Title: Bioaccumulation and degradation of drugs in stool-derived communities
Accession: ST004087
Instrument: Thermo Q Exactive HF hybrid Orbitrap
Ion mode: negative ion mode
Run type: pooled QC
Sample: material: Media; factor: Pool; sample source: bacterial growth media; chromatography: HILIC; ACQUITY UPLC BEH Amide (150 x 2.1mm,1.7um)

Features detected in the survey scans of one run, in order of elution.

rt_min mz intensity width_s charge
0.35 282.959 2.0e5 3 -
0.35 140.985 1.5e5 4 -
0.35 326.904 1.2e5 2 -
0.36 135.970 2.4e5 3 -
0.36 587.383 2.3e5 2 -
0.37 233.154 4.1e5 3 -
0.37 220.147 3.8e5 2 -
0.37 180.030 3.3e5 2 -
0.37 250.145 1.5e5 2 -
0.38 567.392 4.7e5 2 -
0.38 365.216 4.6e5 2 -
0.38 381.211 3.6e5 2 -
0.38 423.385 2.0e5 2 -
0.39 339.291 8.4e5 2 -
0.39 239.129 7.0e5 2 -
0.39 381.338 4.5e5 2 -
0.39 223.134 1.7e5 2 -
0.39 391.162 1.7e5 4 -
0.39 297.244 1.4e6 2 -
0.39 403.307 1.4e6 2 1
0.39 338.162 1.2e6 2 -
0.39 465.031 1.0e6 2 -
0.39 547.016 1.0e6 2 -
0.39 325.239 6.6e5 2 -
0.39 365.246 5.2e5 2 -
0.39 467.028 4.2e5 1 -
0.39 76.774 4.1e5 2 -
0.39 107.263 3.5e5 2 -
0.39 397.333 3.2e5 2 -
0.39 265.148 2.0e5 3 -
0.39 225.061 2.0e5 4 -
0.39 411.312 1.8e5 2 -
0.39 317.024 1.5e5 2 -
0.39 493.052 1.4e5 1 -
0.39 173.003 1.2e5 4 -
0.40 283.119 1.3e6 2 -
0.40 451.260 1.2e6 2 -
0.40 497.266 1.1e6 2 -
0.40 283.192 1.1e6 2 -
0.40 255.197 1.0e6 2 -
0.40 311.223 8.4e5 2 -
0.40 299.259 7.9e5 2 -
0.40 299.114 6.3e5 2 -
0.40 383.281 6.3e5 2 -
0.40 271.228 5.4e5 1 -
0.40 355.286 5.2e5 2 -
0.40 425.328 4.6e5 1 -
0.40 104.034 4.6e5 5 -
0.40 387.115 4.2e5 5 -
0.40 369.265 3.5e5 2 -
0.40 313.202 3.2e5 2 -
0.40 196.007 2.7e5 1 -
0.40 415.198 2.1e5 2 -
0.40 132.029 2.0e5 9 -
0.40 319.039 1.8e5 3 -
0.40 333.055 1.7e5 1 -
0.40 439.343 1.6e5 2 -
0.40 383.244 1.5e5 2 -
0.40 475.219 1.3e5 2 -
0.40 365.024 1.3e5 10 -
0.41 241.145 1.2e6 2 -
0.41 213.149 1.1e6 2 -
0.41 313.239 9.7e5 2 -
0.41 127.039 9.0e5 2 -
0.41 293.176 8.6e5 2 -
0.41 239.092 7.5e5 2 -
0.41 341.233 7.2e5 2 -
0.41 269.176 6.4e5 2 -
0.41 329.233 6.1e5 2 -
0.41 419.193 5.9e5 2 -
0.41 359.171 5.5e5 2 -
0.41 327.254 5.3e5 2 -
0.41 369.301 5.2e5 2 -
0.41 299.150 5.2e5 2 -
0.41 343.177 4.7e5 2 -
0.41 345.156 4.6e5 2 -
0.41 301.129 4.3e5 2 -
0.41 403.198 4.2e5 2 -
0.41 283.155 4.1e5 2 -
0.41 285.135 3.9e5 2 -
0.41 373.187 3.8e5 2 -
0.41 215.165 3.8e5 2 -
0.41 285.171 3.5e5 2 -
0.41 389.182 3.3e5 2 -
0.41 271.155 3.3e5 2 -
0.41 275.114 3.3e5 2 -
0.41 341.161 3.2e5 2 -
0.41 343.213 3.2e5 2 -
0.41 387.166 3.1e5 2 -
0.41 327.218 3.1e5 3 -
0.41 431.229 3.0e5 2 -
0.41 347.171 2.8e5 2 -
0.41 357.156 2.7e5 2 -
0.41 405.177 2.6e5 2 -
0.41 419.229 2.6e5 2 -
0.41 313.166 2.5e5 2 -
0.41 361.187 2.5e5 2 -
0.41 407.193 2.4e5 3 -
0.41 301.166 2.4e5 2 -
0.41 447.224 2.4e5 2 -
